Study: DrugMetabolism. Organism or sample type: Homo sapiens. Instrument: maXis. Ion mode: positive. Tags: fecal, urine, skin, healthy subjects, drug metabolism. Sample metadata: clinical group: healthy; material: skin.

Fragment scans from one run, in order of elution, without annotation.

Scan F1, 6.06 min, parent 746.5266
Mass int
117.088 79
157.101 50
175.130 64
186.122 100
215.141 69
244.161 75
273.186 82
302.205 64
447.298 47
505.333 55

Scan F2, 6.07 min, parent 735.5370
Mass int
108.079 49
117.086 68
137.102 50
157.118 24
175.130 73
195.148 21
204.154 32
233.173 100
262.193 42
291.215 27

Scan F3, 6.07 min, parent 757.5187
Mass int
175.134 4
177.114 2
233.176 2
445.225 4
621.418 2
754.518 3
755.041 3
755.457 2
755.550 7
757.517 100

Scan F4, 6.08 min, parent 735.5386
Mass int
108.080 40
115.072 25
117.086 52
137.103 37
166.125 26
175.130 100
195.145 31
204.152 67
233.172 60
291.216 30

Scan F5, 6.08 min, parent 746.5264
Mass int
117.085 74
175.129 81
186.123 93
215.143 97
244.165 83
273.184 100
302.206 72
447.291 63
563.377 66
742.989 75

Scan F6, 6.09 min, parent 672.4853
Mass int
99.074 34
108.081 51
117.086 100
137.103 45
166.124 34
175.130 54
233.172 39
291.214 26
505.340 35
563.382 24

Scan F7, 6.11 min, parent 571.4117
Mass int
81.027 48
115.106 44
117.086 17
173.151 100
185.132 40
214.153 65
243.173 37
338.108 17
371.235 26
569.435 34

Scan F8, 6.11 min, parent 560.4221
Mass int
115.106 67
117.086 65
173.153 29
174.146 15
175.128 100
195.141 11
211.025 11
233.174 33
557.427 16
560.416 16

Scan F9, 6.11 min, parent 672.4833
Mass int
108.080 100
117.086 79
137.104 50
166.124 67
175.130 75
186.122 36
195.144 43
195.798 37
244.167 38
291.218 43

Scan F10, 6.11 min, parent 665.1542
Mass int
108.079 48
115.070 45
117.088 100
137.103 23
157.117 23
166.125 38
175.129 87
233.174 43
423.358 27
662.357 36

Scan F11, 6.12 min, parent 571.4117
Mass int
81.025 71
115.108 73
173.152 100
175.128 31
185.131 95
214.154 95
243.174 31
272.195 30
337.102 46
569.445 46

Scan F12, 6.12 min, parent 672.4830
Mass int
108.079 64
117.085 100
137.103 51
166.126 84
175.130 94
186.120 48
195.145 56
215.145 70
233.172 83
447.294 44

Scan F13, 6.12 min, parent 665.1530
Mass int
99.074 31
108.081 33
117.086 100
137.102 40
175.131 74
204.151 22
233.170 29
423.363 34
661.359 22
663.461 27

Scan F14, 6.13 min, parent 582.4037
Mass int
155.103 4
263.229 3
265.138 3
267.161 4
397.344 3
483.368 5
579.418 4
579.473 5
580.439 6
582.403 100

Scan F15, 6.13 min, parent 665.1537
Mass int
87.037 18
99.077 22
108.081 48
115.071 28
117.086 100
137.103 50
166.124 35
175.130 85
233.173 68
291.219 21

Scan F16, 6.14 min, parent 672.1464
Mass int
87.039 46
108.080 88
115.070 47
117.085 83
137.102 100
166.124 60
195.147 62
215.148 47
233.175 64
273.187 46

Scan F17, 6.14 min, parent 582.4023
Mass int
108.083 3
185.124 4
222.088 4
267.145 4
287.051 3
337.112 4
386.383 3
579.407 3
579.454 5
582.402 100

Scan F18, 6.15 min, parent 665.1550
Mass int
87.038 18
99.074 21
108.081 78
115.070 26
117.086 100
137.102 45
166.125 20
175.129 90
233.174 59
291.217 27

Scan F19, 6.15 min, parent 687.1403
Mass int
115.072 7
117.089 11
175.127 5
233.169 8
429.321 5
467.302 5
603.452 19
604.446 10
683.516 10
687.139 100

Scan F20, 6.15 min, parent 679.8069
Mass int
117.086 5
186.122 6
337.104 48
338.107 12
365.137 100
366.137 23
389.251 5
438.288 6
467.314 6
603.444 9

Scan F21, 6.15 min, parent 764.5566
Mass int
99.077 44
117.086 100
137.104 45
157.120 36
166.125 41
175.129 89
204.152 44
233.176 62
262.191 33
291.214 41

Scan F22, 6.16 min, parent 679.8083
Mass int
117.087 7
175.129 8
247.827 8
267.175 7
337.105 39
338.108 10
365.135 100
366.138 20
409.266 9
603.445 9

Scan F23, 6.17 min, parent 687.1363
Mass int
87.036 8
99.074 8
117.087 14
175.130 15
233.171 6
603.443 8
604.448 9
683.497 9
683.544 9
687.134 100

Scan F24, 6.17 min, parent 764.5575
Mass int
108.081 38
115.069 36
117.086 100
137.101 36
166.126 43
175.129 79
204.152 56
233.173 61
262.196 46
291.214 40

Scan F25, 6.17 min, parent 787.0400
Mass int
175.127 7
337.114 5
365.130 5
366.137 8
783.606 6
783.876 5
784.067 6
784.545 10
785.533 18
787.042 100

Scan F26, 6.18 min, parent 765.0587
Mass int
108.081 36
115.071 41
117.087 68
137.102 43
166.125 46
175.130 99
204.152 36
233.173 100
262.195 38
291.215 46

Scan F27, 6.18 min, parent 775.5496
Mass int
99.075 47
117.085 72
157.100 45
175.130 65
186.119 64
244.164 100
302.207 44
389.252 47
505.333 47
621.413 45

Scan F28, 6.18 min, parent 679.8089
Mass int
157.099 6
247.827 10
337.104 44
338.106 9
365.136 100
366.138 20
380.244 6
447.293 6
467.315 8
603.441 6

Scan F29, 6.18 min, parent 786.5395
Mass int
175.131 3
260.237 4
365.138 5
445.234 6
783.526 3
783.583 7
783.878 3
784.534 3
784.576 4
786.539 100

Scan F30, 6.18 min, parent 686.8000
Mass int
101.092 6
108.080 7
117.086 22
175.130 9
247.827 7
505.331 8
603.439 9
683.509 23
684.517 13
686.803 100

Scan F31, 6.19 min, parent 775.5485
Mass int
157.101 85
186.122 91
215.142 100
233.173 75
244.166 93
273.184 96
447.297 78
505.333 67
563.378 91
679.459 66

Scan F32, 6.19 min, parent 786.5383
Mass int
101.088 2
147.101 2
175.127 3
215.141 3
365.134 3
783.573 4
784.056 2
784.517 3
784.557 7
786.539 100

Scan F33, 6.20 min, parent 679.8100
Mass int
117.087 6
175.129 8
244.167 9
247.827 7
337.105 37
338.105 9
365.136 100
366.138 24
438.286 9
467.313 8

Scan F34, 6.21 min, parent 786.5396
Mass int
117.086 3
365.133 4
366.134 2
505.348 2
783.593 2
783.886 3
784.063 4
784.207 4
784.575 3
786.538 100

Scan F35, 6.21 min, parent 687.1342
Mass int
108.081 10
115.071 6
117.088 8
175.130 11
233.175 10
409.262 6
683.510 18
684.510 20
685.487 8
687.135 100

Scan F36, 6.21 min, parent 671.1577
Mass int
108.080 100
117.085 82
137.102 38
166.124 55
175.129 53
186.123 33
195.144 36
215.146 37
233.173 48
447.295 29

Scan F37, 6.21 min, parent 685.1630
Mass int
117.086 28
137.101 21
175.133 31
195.148 14
213.116 18
233.169 19
364.253 13
408.260 13
603.448 19
683.506 100

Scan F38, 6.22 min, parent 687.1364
Mass int
99.074 7
101.091 7
108.080 7
117.087 10
166.124 7
175.131 13
683.503 14
684.511 11
685.515 6
687.136 100

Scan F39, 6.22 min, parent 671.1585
Mass int
108.081 83
115.069 42
117.085 96
137.102 89
157.119 47
166.124 54
175.130 66
186.121 48
215.147 72
233.175 100

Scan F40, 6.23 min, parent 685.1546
Mass int
87.037 15
115.072 14
117.087 19
175.129 28
233.176 13
247.829 19
262.133 17
271.160 15
603.443 19
683.507 100

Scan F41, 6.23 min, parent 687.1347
Mass int
115.071 5
117.087 9
157.119 6
166.126 6
175.130 14
195.146 5
233.173 11
683.507 8
684.507 9
687.135 100

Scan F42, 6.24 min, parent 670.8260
Mass int
99.075 32
108.080 63
117.086 100
137.103 60
166.124 58
175.130 81
195.145 30
195.804 32
215.145 40
233.173 55

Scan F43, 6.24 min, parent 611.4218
Mass int
166.121 4
185.134 8
279.237 4
423.363 15
425.379 7
426.374 4
608.480 6
609.425 4
609.507 21
611.424 100

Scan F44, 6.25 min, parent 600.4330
Mass int
81.025 56
115.108 35
117.087 32
173.151 100
185.131 48
214.154 41
231.192 19
243.172 21
289.239 24
365.134 23

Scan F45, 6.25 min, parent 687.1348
Mass int
115.071 5
117.085 11
157.120 4
166.125 6
175.131 9
273.184 4
291.214 3
505.341 4
685.467 3
687.135 100

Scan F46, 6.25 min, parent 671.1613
Mass int
108.081 100
117.085 88
137.103 69
166.124 69
175.130 88
186.122 53
195.801 70
215.148 51
233.173 94
447.293 49

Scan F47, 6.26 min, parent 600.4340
Mass int
81.024 61
115.107 96
117.085 40
173.148 100
175.129 44
185.131 63
214.154 72
233.172 32
272.197 43
301.216 29

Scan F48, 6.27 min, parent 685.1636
Mass int
99.072 51
108.082 48
117.087 91
175.131 92
186.120 47
233.171 100
291.216 51
357.205 47
365.136 55
683.510 60

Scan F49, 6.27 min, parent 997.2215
Mass int
99.074 34
101.090 33
108.080 26
117.086 60
166.124 44
175.130 100
233.173 84
262.193 31
291.218 40
337.107 41

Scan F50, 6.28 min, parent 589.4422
Mass int
115.107 58
117.085 100
173.151 47
175.130 29
176.132 8
233.172 43
291.196 7
310.307 8
586.040 11
587.432 11

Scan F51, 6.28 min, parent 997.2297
Mass int
117.086 92
137.102 32
157.120 55
175.131 98
204.153 45
233.174 90
262.195 31
291.218 31
320.237 36
337.104 100

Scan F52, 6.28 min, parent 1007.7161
Mass int
101.089 74
117.086 89
175.130 95
215.144 100
244.164 73
273.187 73
302.208 93
331.227 75
737.496 75
853.587 76

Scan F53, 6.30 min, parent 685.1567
Mass int
87.039 21
99.074 29
108.082 33
115.069 22
117.086 74
137.102 21
175.130 100
193.770 23
233.171 48
380.246 20

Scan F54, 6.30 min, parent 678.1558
Mass int
186.120 9
247.829 10
337.103 45
351.222 9
365.135 100
366.139 19
409.268 12
438.289 9
467.306 16
505.336 9

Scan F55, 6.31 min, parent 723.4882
Mass int
495.265 18
496.270 8
551.326 24
607.393 43
608.393 18
663.454 100
664.457 45
665.460 7
685.435 27
686.437 8

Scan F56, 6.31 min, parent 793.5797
Mass int
99.076 42
117.087 100
157.117 39
175.131 90
195.146 42
204.152 41
233.173 100
262.197 41
291.217 49
320.240 42

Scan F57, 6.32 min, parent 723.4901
Mass int
439.202 13
495.266 26
551.328 34
552.335 12
607.391 45
608.393 18
663.455 100
664.457 52
665.459 14
685.436 24

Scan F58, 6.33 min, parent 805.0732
Mass int
157.100 55
186.120 89
215.143 86
233.170 65
244.167 100
273.188 63
302.205 71
331.223 54
389.257 59
505.341 71

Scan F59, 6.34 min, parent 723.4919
Mass int
439.205 10
495.266 22
551.328 29
552.332 11
607.390 49
608.391 14
663.455 100
664.457 45
665.461 13
685.437 18

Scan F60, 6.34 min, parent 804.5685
Mass int
117.087 77
185.115 66
186.122 81
215.144 89
233.172 82
273.190 92
302.205 77
389.254 67
505.333 100
737.496 69

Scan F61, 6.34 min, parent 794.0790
Mass int
99.074 30
108.080 51
117.086 58
137.103 58
166.125 43
175.130 100
204.153 33
233.175 56
262.195 29
291.216 41

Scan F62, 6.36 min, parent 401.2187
Mass int
163.074 26
330.007 14
352.680 100
353.185 31
353.678 33
357.993 18
376.998 11
377.999 29
386.993 11
399.305 47

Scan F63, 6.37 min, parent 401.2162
Mass int
113.084 9
163.073 30
199.082 9
352.678 70
353.678 39
354.174 15
367.999 21
377.999 24
379.001 15
399.306 100

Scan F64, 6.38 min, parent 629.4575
Mass int
101.092 20
108.083 23
117.085 42
173.150 25
175.132 19
214.152 20
215.154 16
231.193 18
622.405 16
627.479 100

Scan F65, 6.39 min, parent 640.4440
Mass int
115.065 8
175.128 10
255.245 7
325.202 12
337.094 7
365.127 7
411.364 12
637.470 12
638.478 9
640.445 100

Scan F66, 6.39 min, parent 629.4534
Mass int
81.025 31
115.108 59
117.086 37
173.152 29
185.132 36
214.153 25
231.193 29
243.171 20
272.194 18
627.480 100

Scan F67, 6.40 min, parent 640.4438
Mass int
137.099 5
215.155 4
249.214 4
292.222 5
325.198 9
411.356 5
561.398 4
638.490 5
638.628 4
640.443 100

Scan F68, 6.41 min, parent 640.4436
Mass int
117.085 5
175.127 3
214.155 4
337.105 8
423.367 4
496.436 3
637.447 5
637.495 5
637.960 3
640.444 100

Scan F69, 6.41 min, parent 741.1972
Mass int
239.089 24
281.053 25
299.060 100
300.064 26
355.068 23
359.027 29
415.037 26
429.088 34
503.109 48
504.104 24

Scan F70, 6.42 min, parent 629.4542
Mass int
81.024 38
115.106 82
117.085 33
173.151 100
175.130 46
185.134 36
214.152 54
233.173 26
272.196 26
627.480 42

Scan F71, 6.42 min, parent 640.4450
Mass int
175.124 5
195.146 3
214.150 4
337.102 5
407.269 3
423.363 4
440.238 4
532.347 4
638.485 4
640.448 100

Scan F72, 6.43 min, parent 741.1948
Mass int
239.093 30
281.047 24
299.060 100
300.059 16
301.057 16
355.067 16
416.032 17
429.084 19
503.110 54
504.107 18

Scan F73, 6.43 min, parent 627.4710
Mass int
115.106 31
117.087 15
173.153 24
175.131 16
185.132 21
214.153 35
233.176 17
243.175 14
624.036 100
625.042 18

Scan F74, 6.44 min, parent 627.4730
Mass int
81.023 14
115.106 25
117.086 21
173.152 21
185.130 20
214.154 36
231.197 10
272.200 13
624.035 100
625.026 21

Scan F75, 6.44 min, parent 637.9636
Mass int
117.087 72
273.184 72
291.040 47
325.203 76
338.111 70
374.999 47
468.845 51
535.485 54
635.473 100
635.518 89

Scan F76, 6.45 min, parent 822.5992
Mass int
99.074 27
108.080 48
115.070 50
117.086 99
137.104 33
166.125 35
175.129 100
233.173 93
234.174 25
291.215 54

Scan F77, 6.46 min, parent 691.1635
Mass int
108.081 14
117.087 19
157.123 10
175.131 19
215.142 13
687.127 15
687.470 100
687.806 46
688.129 19
688.462 10

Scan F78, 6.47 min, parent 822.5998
Mass int
87.037 29
101.089 27
115.071 46
117.085 83
137.101 28
159.135 21
175.128 69
204.150 52
233.173 100
291.214 30

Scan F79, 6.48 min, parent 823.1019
Mass int
99.076 47
108.080 54
117.086 83
137.104 55
157.118 29
166.126 50
175.129 100
233.172 80
262.197 33
291.215 40

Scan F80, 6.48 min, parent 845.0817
Mass int
117.084 8
175.131 12
233.172 7
841.586 15
841.915 19
842.089 9
842.253 15
842.592 7
843.576 35
845.083 100

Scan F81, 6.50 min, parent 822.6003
Mass int
99.076 47
108.082 34
115.069 31
117.086 83
137.103 65
175.130 100
204.151 64
233.173 63
262.195 36
291.217 31

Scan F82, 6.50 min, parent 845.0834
Mass int
87.037 7
117.087 9
157.117 8
233.172 9
737.505 6
841.592 8
841.917 13
842.573 10
843.570 20
845.084 100

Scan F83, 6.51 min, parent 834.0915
Mass int
101.091 47
117.086 48
175.131 81
186.121 60
233.173 49
244.165 72
273.186 100
302.204 89
331.227 53
389.252 66

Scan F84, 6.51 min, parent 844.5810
Mass int
108.078 3
117.078 3
175.132 5
505.330 4
679.447 3
841.578 8
841.911 5
842.245 4
842.604 6
844.580 100

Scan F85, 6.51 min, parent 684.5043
Mass int
99.076 25
108.080 46
115.069 34
117.086 100
137.101 49
166.125 31
175.129 91
233.173 40
291.216 23
366.137 23

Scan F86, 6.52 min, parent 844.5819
Mass int
117.086 4
175.129 3
206.134 3
215.145 5
840.931 4
841.595 3
841.908 5
842.104 5
842.593 9
844.582 100

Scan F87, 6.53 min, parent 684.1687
Mass int
108.080 43
117.086 100
137.101 20
175.128 75
233.171 50
337.110 31
338.116 26
365.135 20
366.140 42
407.301 23

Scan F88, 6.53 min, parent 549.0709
Mass int
102.100 23
115.071 25
117.087 87
137.101 71
166.123 49
175.130 66
318.170 25
337.108 100
472.323 21
491.876 20

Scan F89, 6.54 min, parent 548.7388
Mass int
93.064 18
108.081 46
117.084 100
137.102 22
166.123 24
175.129 38
233.175 27
291.216 35
305.136 23
337.106 55

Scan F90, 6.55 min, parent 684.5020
Mass int
99.075 35
108.080 48
115.071 27
117.086 100
137.101 34
157.120 31
166.124 46
175.129 74
233.172 97
291.217 29

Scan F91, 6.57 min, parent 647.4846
Mass int
101.088 4
115.073 3
115.106 7
117.086 19
173.149 8
175.128 12
233.175 7
291.219 3
337.104 100
338.111 12

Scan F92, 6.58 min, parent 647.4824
Mass int
108.079 4
115.106 12
117.087 21
173.150 16
174.140 4
175.129 20
233.171 9
291.217 4
337.105 100
338.107 11

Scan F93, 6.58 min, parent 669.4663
Mass int
108.082 10
117.090 7
157.116 10
175.129 14
215.161 8
447.291 7
505.329 7
667.514 8
667.550 7
669.465 100

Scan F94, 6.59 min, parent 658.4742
Mass int
81.025 26
115.108 59
117.085 42
173.152 54
175.130 25
185.132 52
214.155 100
233.172 32
243.176 59
272.192 29

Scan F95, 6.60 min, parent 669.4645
Mass int
117.086 11
118.092 6
137.099 8
175.131 7
233.176 4
365.134 5
666.472 4
667.488 5
667.553 13
669.467 100

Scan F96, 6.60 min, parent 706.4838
Mass int
117.086 12
157.116 9
175.128 14
233.173 9
261.140 5
349.265 6
365.135 100
366.135 17
704.498 6
706.482 74

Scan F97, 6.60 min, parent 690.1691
Mass int
99.075 48
108.081 99
117.087 100
137.102 69
195.146 60
195.802 72
215.146 51
233.173 87
291.216 59
686.805 49

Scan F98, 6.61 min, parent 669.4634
Mass int
117.087 7
166.125 6
173.154 7
175.133 8
186.118 5
505.340 5
666.991 6
667.509 8
667.549 6
669.466 100

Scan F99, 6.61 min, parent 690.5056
Mass int
101.090 39
108.082 69
117.088 82
137.102 68
157.120 48
166.123 46
175.131 100
195.145 68
233.173 54
291.217 37

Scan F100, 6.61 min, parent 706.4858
Mass int
99.072 8
101.091 10
115.073 8
117.086 21
175.130 18
195.148 9
233.171 17
365.134 100
366.138 19
706.485 87
